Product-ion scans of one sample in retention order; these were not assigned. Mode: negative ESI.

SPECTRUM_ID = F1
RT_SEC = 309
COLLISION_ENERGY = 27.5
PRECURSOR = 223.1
      Mass  Rel. Int.
=====================
     205.1        999
     223.1        334
     179.2         40
     186.9         23

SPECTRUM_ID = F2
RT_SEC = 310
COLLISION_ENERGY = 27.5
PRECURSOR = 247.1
      Mass  Rel. Int.
=====================
     203.1        999
     149.2         82
     229.1         35

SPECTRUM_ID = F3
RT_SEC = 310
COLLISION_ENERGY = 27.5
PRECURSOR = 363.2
      Mass  Rel. Int.
=====================
     319.4        999
     173.1        888
     305.1        477
     139.1        302
     342.3        262
     334.0        260
     247.7        243
     155.0        113

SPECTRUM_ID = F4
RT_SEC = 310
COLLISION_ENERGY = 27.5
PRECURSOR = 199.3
      Mass  Rel. Int.
=====================
     199.1        999

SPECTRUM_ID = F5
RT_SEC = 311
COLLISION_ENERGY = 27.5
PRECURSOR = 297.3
      Mass  Rel. Int.
=====================
     185.1        999
     279.2        543
     280.3         99
     186.1         87
     169.1         73
     197.1         31

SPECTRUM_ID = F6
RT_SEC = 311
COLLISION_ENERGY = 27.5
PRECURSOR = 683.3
      Mass  Rel. Int.
=====================
     507.2        999
     591.3        507
     329.0        443
     245.0        275
     508.4        248
     279.3        120
     592.2         95
     403.0         58
     381.0         39
     280.2         29
     330.1         26
     421.1         22

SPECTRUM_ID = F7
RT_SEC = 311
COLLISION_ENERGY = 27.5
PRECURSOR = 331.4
      Mass  Rel. Int.
=====================
     313.2        999
     314.3        183
     331.2         36
     279.3         23

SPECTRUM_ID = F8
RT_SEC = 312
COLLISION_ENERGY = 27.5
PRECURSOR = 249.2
      Mass  Rel. Int.
=====================
     205.2        999
     231.1        193
     204.3        158
     151.1         58
     229.2         29

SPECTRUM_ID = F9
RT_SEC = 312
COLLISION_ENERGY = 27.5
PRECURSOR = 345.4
      Mass  Rel. Int.
=====================
     313.3        999
     314.3        218
     327.1         77
     331.3         46

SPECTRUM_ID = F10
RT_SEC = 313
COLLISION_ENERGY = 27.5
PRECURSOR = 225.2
      Mass  Rel. Int.
=====================
     225.2        999
     207.2         41

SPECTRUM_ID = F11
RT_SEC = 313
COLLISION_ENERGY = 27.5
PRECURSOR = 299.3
      Mass  Rel. Int.
=====================
     281.2        999
     253.2        524
     184.0        378
     183.0        366
     184.9        247
     282.2        206
     254.2        167
     297.4         98
     169.1         87
     299.2         71
     280.2         70
     234.3         43
     239.2         42
     167.2         37
     198.1         35
     212.1         34
     213.0         30
     241.1         28
     185.9         28
     113.1         28
     226.9         24
     255.3         23
     199.0         22
     170.9         22
     170.0         20
     226.0         20

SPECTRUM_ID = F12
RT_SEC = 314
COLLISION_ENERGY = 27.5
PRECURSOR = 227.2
      Mass  Rel. Int.
=====================
     227.2        999
     208.2        868
     209.2        110
     182.2         34
     183.1         34
     212.2         28

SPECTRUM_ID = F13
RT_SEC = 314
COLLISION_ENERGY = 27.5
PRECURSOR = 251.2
      Mass  Rel. Int.
=====================
     206.2        999
     205.5        156
     232.1        120
     248.1         72
     207.3         67
     152.2         25

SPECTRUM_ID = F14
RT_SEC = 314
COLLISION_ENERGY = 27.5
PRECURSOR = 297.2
      Mass  Rel. Int.
=====================
     253.3        999
     183.0        752
     184.0        750
     297.2        334
     254.3        200
     139.1        194
     155.2        179
     233.3         85
     185.0         80
     279.3         74
     225.1         67
     198.0         54
     169.8         43
     143.1         32
     251.2         31
     167.0         24

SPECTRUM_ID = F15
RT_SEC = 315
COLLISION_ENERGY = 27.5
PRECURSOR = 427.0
      Mass  Rel. Int.
=====================
     319.2        999
     213.2        924
     320.2        271
     383.3        125
     368.2         97
     369.3         84
     382.3         79
     409.3         56
     321.2         50
     363.5         44
     407.5         40
     364.6         36
     395.3         31
     355.3         31
     408.2         29
     370.3         28
     393.7         27
     381.6         25
     372.2         21

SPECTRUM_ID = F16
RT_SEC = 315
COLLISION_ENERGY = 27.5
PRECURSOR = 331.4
      Mass  Rel. Int.
=====================
     313.3        999
     314.3        211
     331.3         43

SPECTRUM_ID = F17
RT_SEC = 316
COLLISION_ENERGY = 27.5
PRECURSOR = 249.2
      Mass  Rel. Int.
=====================
     205.1        999
     231.2         65
     151.1         49

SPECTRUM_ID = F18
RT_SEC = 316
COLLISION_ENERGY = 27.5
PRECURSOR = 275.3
      Mass  Rel. Int.
=====================
     231.2        999
     177.1        128
     257.2         80

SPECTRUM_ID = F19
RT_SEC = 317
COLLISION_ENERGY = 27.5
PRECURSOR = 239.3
      Mass  Rel. Int.
=====================
     239.1        999
     221.1        106
     222.3         12
     211.1          6

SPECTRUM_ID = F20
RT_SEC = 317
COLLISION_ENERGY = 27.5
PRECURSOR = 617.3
      Mass  Rel. Int.
=====================
     437.2        999
     301.3        953
     315.1        724
     241.1        363
     257.2        292
     302.2        151
     438.2        140
     316.2         65
     223.1         61
     333.2         59
     258.2         43
     455.2         43
     203.1         27

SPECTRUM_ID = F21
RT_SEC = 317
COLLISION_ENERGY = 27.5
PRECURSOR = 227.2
      Mass  Rel. Int.
=====================
     227.1        999
     209.2         27
     153.1         19
     125.0          9

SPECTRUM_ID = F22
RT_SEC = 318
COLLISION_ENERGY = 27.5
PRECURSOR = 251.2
      Mass  Rel. Int.
=====================
     233.2        999
     234.3        229
     231.2         93
     251.2         61
      82.9         40
     207.2         25
     181.0         24

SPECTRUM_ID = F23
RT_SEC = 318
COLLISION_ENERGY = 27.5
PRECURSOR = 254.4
      Mass  Rel. Int.
=====================
     254.3        999
     234.4        241
     238.0        201
     197.1        185
     235.4        175
     211.3        120
     209.0         73
     233.4         62
     238.9         25
      74.9         12
     185.0          7
     227.1          7

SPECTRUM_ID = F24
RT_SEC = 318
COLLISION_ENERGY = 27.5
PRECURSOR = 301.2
      Mass  Rel. Int.
=====================
     257.2        999
     203.2         47
     283.2         29

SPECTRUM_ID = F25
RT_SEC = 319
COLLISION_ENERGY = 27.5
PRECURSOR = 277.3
      Mass  Rel. Int.
=====================
     233.2        999
     259.2        272
     234.2         81
     260.2         55
     257.2         53
     179.1         43
     275.3         38
     258.5         35

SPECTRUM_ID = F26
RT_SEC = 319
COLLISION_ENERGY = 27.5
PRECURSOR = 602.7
      Mass  Rel. Int.
=====================
     301.1        999
     277.1        830
     257.3        359
     302.3        155
     278.2        118
     258.3         44
     203.2         32
     529.5         25
     415.4         23
     527.4         21

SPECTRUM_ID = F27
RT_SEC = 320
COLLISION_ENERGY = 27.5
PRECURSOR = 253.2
      Mass  Rel. Int.
=====================
     253.2        999
     235.2        154
     236.1         30
     183.1         10
      97.0          9
     232.9          9

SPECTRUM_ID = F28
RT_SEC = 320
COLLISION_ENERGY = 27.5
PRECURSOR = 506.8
      Mass  Rel. Int.
=====================
     279.2        999
     389.4        242
     361.2        115
     488.8        102
     227.2         49
     488.0         48
     477.6         44
     351.4         42
     324.3         40
     350.4         38
     487.2         35
     152.9         34
     489.6         32
     212.1         27
     475.5         25
     463.6         24
     310.5         24
     449.3         23
     476.4         20

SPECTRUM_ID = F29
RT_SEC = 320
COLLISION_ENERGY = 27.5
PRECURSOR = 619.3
      Mass  Rel. Int.
=====================
     303.2        999
     439.2        718
     315.0        421
     240.9        297
     304.3        204
     259.1        126
     440.2        122
     316.0         51
     223.0         37

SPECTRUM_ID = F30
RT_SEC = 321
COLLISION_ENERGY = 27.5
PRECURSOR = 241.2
      Mass  Rel. Int.
=====================
     241.2        999
     223.3         60
     224.3         12

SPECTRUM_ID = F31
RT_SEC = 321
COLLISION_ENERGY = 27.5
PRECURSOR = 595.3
      Mass  Rel. Int.
=====================
     279.2        999
     415.2        739
     315.0        460
     241.1        385
     280.3        151
     416.2        116
     223.0         40
     333.0         23
     242.0         23
     316.1         21

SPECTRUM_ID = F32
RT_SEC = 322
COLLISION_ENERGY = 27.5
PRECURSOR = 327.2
      Mass  Rel. Int.
=====================
     283.2        999
     191.2         91
     284.3         33
     229.1         26

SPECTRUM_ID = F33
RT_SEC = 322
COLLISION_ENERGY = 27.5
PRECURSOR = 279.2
      Mass  Rel. Int.
=====================
     261.2        999
     262.2        108
     259.1         69
     279.2         39
     243.2         26

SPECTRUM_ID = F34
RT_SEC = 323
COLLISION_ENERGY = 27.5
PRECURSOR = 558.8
      Mass  Rel. Int.
=====================
     427.4        999
     540.5        120
     428.6         97
     539.3         62
     337.7         62
     513.6         52
     374.4         48
     487.2         38
     531.7         34
     528.8         32
     354.5         32
     499.3         28
     502.4         28
     329.4         27
     481.5         27
     558.6         26
     375.3         24
     544.3         22
     254.1         22
     514.4         21

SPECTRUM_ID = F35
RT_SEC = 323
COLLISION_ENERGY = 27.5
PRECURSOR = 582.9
      Mass  Rel. Int.
=====================
     279.2        999
     280.3        161

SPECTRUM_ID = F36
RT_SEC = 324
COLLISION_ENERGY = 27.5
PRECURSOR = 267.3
      Mass  Rel. Int.
=====================
     267.2        999
     249.1        533
     250.3         60
      83.0         15
      97.1         15
     151.1         14
     135.1         11

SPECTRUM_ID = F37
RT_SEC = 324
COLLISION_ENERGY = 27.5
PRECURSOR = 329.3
      Mass  Rel. Int.
=====================
     285.3        999
     286.3        101
     231.3         78
     311.3         53
     251.2         26

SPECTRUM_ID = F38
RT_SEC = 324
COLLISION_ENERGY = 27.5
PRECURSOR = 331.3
      Mass  Rel. Int.
=====================
     286.3        999
     313.2        477
     314.3        119
     287.4         95
     312.4         69
     285.2         62
     232.2         57
     331.3         25
     252.2         22

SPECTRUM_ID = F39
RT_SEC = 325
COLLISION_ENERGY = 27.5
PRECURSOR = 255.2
      Mass  Rel. Int.
=====================
     255.2        999
     237.3        111
     238.4         34

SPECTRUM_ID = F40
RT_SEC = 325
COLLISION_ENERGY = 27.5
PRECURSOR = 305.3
      Mass  Rel. Int.
=====================
     261.2        999
     287.3        326
     262.3        119
     303.1         83
     288.2         62
     207.2         51
     285.2         31
     233.2         27
     286.2         25

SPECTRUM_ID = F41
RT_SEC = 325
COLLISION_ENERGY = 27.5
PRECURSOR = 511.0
      Mass  Rel. Int.
=====================
     453.2        999
     283.2        882
     496.2        567
     226.9        527
     464.8        474
     424.3        446
     423.0        413
     282.5        371
     428.1        362
     493.5        306
     439.4        304
     494.2        283
     436.6        279
     448.5        256
     245.3        249
     284.4        221
     495.4        221
     450.3        208
     412.0        160
     351.1        148
     476.3        144
     373.1        143
     467.6        132
     399.4        125
     431.2        124
     482.2        122
     463.4        120
     469.4        116

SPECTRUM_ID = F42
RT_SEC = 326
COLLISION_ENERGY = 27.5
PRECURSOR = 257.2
      Mass  Rel. Int.
=====================
     257.2        999
     238.2        745
     239.0        152

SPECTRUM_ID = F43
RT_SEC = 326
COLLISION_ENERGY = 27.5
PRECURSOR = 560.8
      Mass  Rel. Int.
=====================
     427.4        999
     428.4        301
     279.2        147
     429.4        144
     297.3         62
     255.3         45
     281.4         33
     474.2         25

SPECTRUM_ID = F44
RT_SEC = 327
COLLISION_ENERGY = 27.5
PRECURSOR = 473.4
      Mass  Rel. Int.
=====================
     473.3        999
     457.3        632
     205.1        557
     458.3        554
     267.1        155
     459.3        115
     443.3        103
     206.1         85
     444.3         45
     416.3         34
     268.2         30
     401.1         27
     277.2         21
     417.3         19
     415.4         13
     373.1         13

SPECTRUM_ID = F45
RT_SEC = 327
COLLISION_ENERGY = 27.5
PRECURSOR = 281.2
      Mass  Rel. Int.
=====================
     281.3        999
     263.2        758
     264.3        199
     197.2         32
     245.1         26
      96.9         24
     113.0         21
     155.0         19

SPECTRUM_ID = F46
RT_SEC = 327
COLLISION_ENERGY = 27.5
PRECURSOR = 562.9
      Mass  Rel. Int.
=====================
     325.4        999
     430.4        573
     429.2        512
     427.6        478
     297.3        473
     428.4        394
     432.5        334
     546.0        256
     283.2        163
     532.5        154
     281.4        143
     431.3        133
     489.4        126
     561.1        120
     505.2        118
     545.1        111
     445.6        111
     525.9        111
     563.2        110
     319.5        109
     393.7        103
     519.6        101
     399.6         97
     356.4         89
     521.4         79
     476.2         79
     363.3         72
     531.2         67

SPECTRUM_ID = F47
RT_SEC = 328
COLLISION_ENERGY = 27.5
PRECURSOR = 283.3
      Mass  Rel. Int.
=====================
     264.2        999
     283.3        268
     263.6        114
     265.2        111
      95.6         50
     184.1         26
     199.3         23

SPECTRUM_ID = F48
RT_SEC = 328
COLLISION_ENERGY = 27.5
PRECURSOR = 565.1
      Mass  Rel. Int.
=====================
     281.3        999
     282.2        235

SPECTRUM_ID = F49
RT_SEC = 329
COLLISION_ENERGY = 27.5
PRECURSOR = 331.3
      Mass  Rel. Int.
=====================
     313.3        999
     314.3        230
     287.3        188
     331.3         46
     233.1         27

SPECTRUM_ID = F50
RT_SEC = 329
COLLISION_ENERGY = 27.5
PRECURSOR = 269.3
      Mass  Rel. Int.
=====================
     269.3        999
     251.2        387
     252.0         68
     111.9          9

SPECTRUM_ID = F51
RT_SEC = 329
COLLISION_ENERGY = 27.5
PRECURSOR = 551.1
      Mass  Rel. Int.
=====================
     478.4        999
     281.2        637
     521.5        373
     505.4        307
     531.8        256
     550.8        240
     269.1        229
     493.4        221
     533.6        199
     419.2        193
     313.4        191
     282.3        189
     495.3        163
     479.5        163
     518.2        150
     492.4        144
     520.2        144
     327.5        143
     504.2        137
     230.9        136
     486.6        122
     297.3        121
     489.6        117
     298.4        113
     474.3        107
     326.3         93
     507.4         91
     420.7         89

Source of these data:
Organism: Rattus norvegicus
MS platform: Thermo Q Exactive Orbitrap
Material: brain tissue
Method: negative mode, reversed phase C18-PFP
Run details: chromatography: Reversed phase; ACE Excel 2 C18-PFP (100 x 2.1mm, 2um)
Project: Cocaine administration and withdrawal
Repository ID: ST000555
